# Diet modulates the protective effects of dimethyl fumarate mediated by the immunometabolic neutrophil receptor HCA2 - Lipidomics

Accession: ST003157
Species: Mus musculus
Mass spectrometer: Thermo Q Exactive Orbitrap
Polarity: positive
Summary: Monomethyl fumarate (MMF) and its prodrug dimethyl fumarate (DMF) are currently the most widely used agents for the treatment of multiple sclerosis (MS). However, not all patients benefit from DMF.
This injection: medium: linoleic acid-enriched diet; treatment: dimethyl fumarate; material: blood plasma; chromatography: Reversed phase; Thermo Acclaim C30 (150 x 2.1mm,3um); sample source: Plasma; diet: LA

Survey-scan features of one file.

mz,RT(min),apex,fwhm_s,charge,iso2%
837.619,18.87,1.6e6,11,1,-
603.533,18.87,1.2e6,9,-,-
1515.255,18.87,8.3e5,7,-,-
1131.874,18.87,8.1e5,10,-,-
1514.250,18.87,5.5e5,8,-,-
666.673,18.87,5.2e5,8,-,-
785.606,18.91,7.6e6,10,-,-
819.646,18.91,5.2e6,10,1,-
1542.289,18.91,3.8e6,10,1,55
575.503,18.91,3.1e6,10,1,-
491.409,18.91,2.5e6,7,1,-
1567.291,18.91,1.1e6,6,-,-
552.507,18.91,1.1e6,8,-,-
1355.209,18.91,8.0e5,7,-,-
1329.194,18.91,6.3e5,6,-,-
602.521,18.91,5.5e5,7,-,-
813.623,18.91,4.7e5,28,-,-
835.620,18.91,4.3e5,7,1,-
1042.586,18.91,3.3e5,6,-,-
628.623,18.91,3.3e5,10,-,-
854.607,18.91,3.2e5,7,-,-
710.703,18.91,3.0e5,7,-,-
1380.226,18.94,1.0e6,7,1,-
659.594,18.94,1.0e6,10,1,-
593.586,18.94,5.7e5,10,1,-
1406.236,18.94,5.2e5,7,-,-
1427.230,18.94,3.7e5,10,-,-
1593.309,18.94,3.5e5,5,1,92
808.584,18.94,2.6e5,33,1,-
633.580,18.97,1.6e6,10,1,-
811.624,18.97,9.1e5,26,-,-
1478.258,18.97,6.4e5,7,1,-
685.552,18.97,5.5e5,10,1,-
663.571,18.97,3.0e5,10,-,-
656.583,18.97,2.7e5,33,-,-
1568.302,18.99,1.3e6,12,1,50
599.504,18.99,8.7e5,12,1,-
635.538,18.99,6.4e5,11,1,-
1383.182,18.99,6.3e5,9,1,-
799.683,18.99,6.2e5,19,1,-
916.740,18.99,4.4e5,14,1,-
1330.143,18.99,4.0e5,9,1,54
1458.210,18.99,3.6e5,9,1,74
1432.190,18.99,2.7e5,10,1,89
740.713,18.99,2.7e5,9,-,-
1357.167,18.99,2.3e5,7,-,-
821.663,19.04,1.0e7,17,1,-
700.659,19.04,7.1e5,11,1,-
660.667,19.04,5.2e5,13,1,-
942.758,19.04,3.2e5,15,-,-
921.697,19.04,2.6e5,11,1,-
678.676,19.04,2.6e5,11,-,-
1408.187,19.04,2.5e5,9,-,-
711.570,19.08,2.3e6,11,-,-
545.457,19.08,4.7e5,28,1,-
1018.823,19.08,4.3e5,25,1,-
832.712,19.08,2.9e5,26,-,-
1040.802,19.08,2.2e5,24,1,-
1217.389,19.12,6.4e5,9,1,70
1106.873,19.12,5.7e5,17,1,32
1350.374,19.12,5.5e5,9,1,-
1216.389,19.12,4.3e5,10,-,-
661.557,19.12,3.0e5,8,1,-
752.677,19.15,1.2e7,10,1,15
871.679,19.15,1.2e7,10,1,18
757.632,19.15,1.0e7,10,1,13
481.425,19.15,2.0e6,10,1,-
535.472,19.15,1.8e6,10,1,-
887.653,19.15,1.3e6,10,1,25
858.731,19.15,1.2e6,24,1,33
1467.263,19.15,1.0e6,10,-,-
1580.307,19.15,8.8e5,8,1,60
507.441,19.15,8.4e5,10,1,-
1504.277,19.15,6.6e5,13,1,57
1530.292,19.15,6.2e5,13,1,62
773.607,19.15,6.1e5,13,1,22
865.689,19.15,5.1e5,10,-,-
882.728,19.15,4.3e5,13,1,-
773.667,19.15,4.1e5,27,-,-
1426.230,19.15,3.9e5,10,-,-
1452.245,19.15,3.6e5,9,1,63
908.745,19.15,3.2e5,10,-,-
517.426,19.15,3.0e5,13,1,-
595.472,19.15,2.7e5,8,-,-
881.732,19.15,2.6e5,13,-,-
1480.270,19.15,2.4e5,17,-,-
370.355,19.15,2.3e5,17,-,-
509.457,19.17,4.2e6,13,1,5
861.638,19.17,2.1e6,13,1,-
747.591,19.17,1.2e6,10,1,16
1440.244,19.17,1.1e6,10,1,50
1554.291,19.17,8.7e5,8,1,79
689.587,19.17,8.5e5,15,1,12
1132.888,19.17,6.1e5,26,1,24
968.771,19.17,4.9e5,17,1,-
453.394,19.17,4.8e5,8,1,-
824.680,19.17,4.8e5,19,-,-
838.751,19.17,4.5e5,13,-,-
567.441,19.17,4.0e5,8,-,-
623.504,19.17,3.3e5,10,-,-
973.728,19.17,3.3e5,18,1,-
1618.320,19.17,3.0e5,13,1,79
1606.321,19.17,2.8e5,8,1,57
812.735,19.17,2.7e5,10,1,-
1644.339,19.17,2.7e5,13,1,73
1668.336,19.17,2.3e5,8,1,-
1696.360,19.17,2.2e5,10,-,-
735.570,19.22,9.8e5,20,1,17
730.615,19.22,5.2e5,11,-,-
798.731,19.22,4.5e5,9,1,-
758.738,19.22,3.0e5,10,1,-
977.779,19.22,2.5e5,10,1,-
972.823,19.22,2.4e5,8,1,-
874.728,19.25,7.9e5,17,1,18
824.747,19.25,3.5e5,12,1,-
1020.836,19.25,2.2e5,18,1,-
892.741,19.29,3.2e6,14,1,-
897.696,19.29,2.5e6,15,1,21
778.694,19.29,2.5e6,17,1,-
680.694,19.29,4.7e5,11,-,-
561.488,19.29,2.2e5,14,1,-
783.649,19.32,2.3e6,15,1,15
809.665,19.32,8.7e5,14,1,13
805.712,19.32,5.4e5,17,1,-
702.675,19.32,4.9e5,12,1,-
913.669,19.32,2.9e5,14,1,-
895.740,19.32,2.9e5,33,-,-
900.743,19.32,2.2e5,20,1,-
746.701,19.34,3.4e5,10,1,-
923.712,19.37,1.2e6,15,1,25
687.571,19.37,4.3e5,14,1,-
724.720,19.37,3.0e5,10,1,-
1042.865,19.37,2.3e5,8,1,-
800.748,19.37,2.3e5,8,1,-
685.555,19.40,2.6e5,14,-,-
837.638,19.43,2.0e6,8,-,-
863.653,19.43,1.3e6,8,-,-
949.726,19.43,1.1e6,10,1,-
1425.393,19.43,8.8e5,8,1,88
996.858,19.43,4.3e5,10,1,-
884.748,19.43,2.9e5,5,-,-
887.731,19.45,4.3e6,10,1,18
1424.392,19.45,5.9e5,8,-,-
1292.406,19.45,5.7e5,8,-,-
367.336,19.45,2.5e5,8,-,-
882.776,19.50,5.8e6,11,1,-
1570.316,19.50,4.1e6,14,1,-
1596.331,19.50,2.4e6,16,-,-
919.760,19.50,1.4e6,28,-,-
766.764,19.54,1.1e7,10,-,-
774.653,19.54,5.4e6,16,-,-
788.621,19.54,4.9e6,16,1,-
766.597,19.54,4.8e6,10,-,-
663.453,19.54,1.4e6,16,-,-
970.841,19.54,1.2e6,16,-,-
866.778,19.54,1.0e6,18,-,-
749.664,19.58,7.8e6,10,1,15
781.701,19.58,6.2e6,13,1,25
813.615,19.58,6.0e6,10,1,-
741.748,19.58,5.6e6,13,-,-
807.717,19.58,5.3e6,10,1,-
603.533,19.58,4.6e6,16,1,-
1536.271,19.58,3.1e6,13,1,85
1562.279,19.58,2.8e6,13,1,56
741.590,19.58,2.3e6,10,-,-
949.593,19.58,1.4e6,16,-,-
1588.291,19.58,1.3e6,13,1,-
830.606,19.58,8.3e5,16,-,-
577.518,19.62,1.2e7,10,1,-
761.605,19.62,8.5e6,16,1,20
1510.262,19.62,3.5e6,16,1,48
1484.244,19.62,2.5e6,13,1,64
918.755,19.62,2.3e6,30,-,-
804.707,19.62,1.4e6,32,-,-
1158.902,19.62,9.6e5,21,-,-
758.570,19.62,7.5e5,79,-,-
1567.379,19.67,8.6e6,13,1,60
944.769,19.67,3.8e6,24,1,-
801.697,19.67,3.5e6,18,-,-
775.680,19.67,3.1e6,13,1,-
369.351,19.67,1.8e6,18,1,-
830.721,19.67,1.2e6,22,-,-
1017.579,19.67,9.2e5,16,-,-
706.613,19.67,8.8e5,21,-,-
938.780,19.67,8.6e5,21,-,-
1434.210,19.67,6.8e5,20,-,-
1593.395,19.72,4.9e6,13,1,-
573.487,19.72,3.9e6,15,1,-
865.649,19.72,1.8e6,18,-,-
834.727,19.72,1.7e6,12,-,-
1619.413,19.72,1.6e6,10,1,-
859.750,19.72,1.2e6,12,-,-
860.742,19.72,1.1e6,12,-,-
1622.341,19.72,1.0e6,10,1,-
891.664,19.72,8.5e5,10,-,-
1598.350,19.76,1.2e7,12,1,59
880.717,19.76,5.2e6,10,1,-
1624.365,19.76,5.0e6,12,1,63
813.635,19.76,4.1e6,12,-,-
863.690,19.76,4.0e6,10,-,-
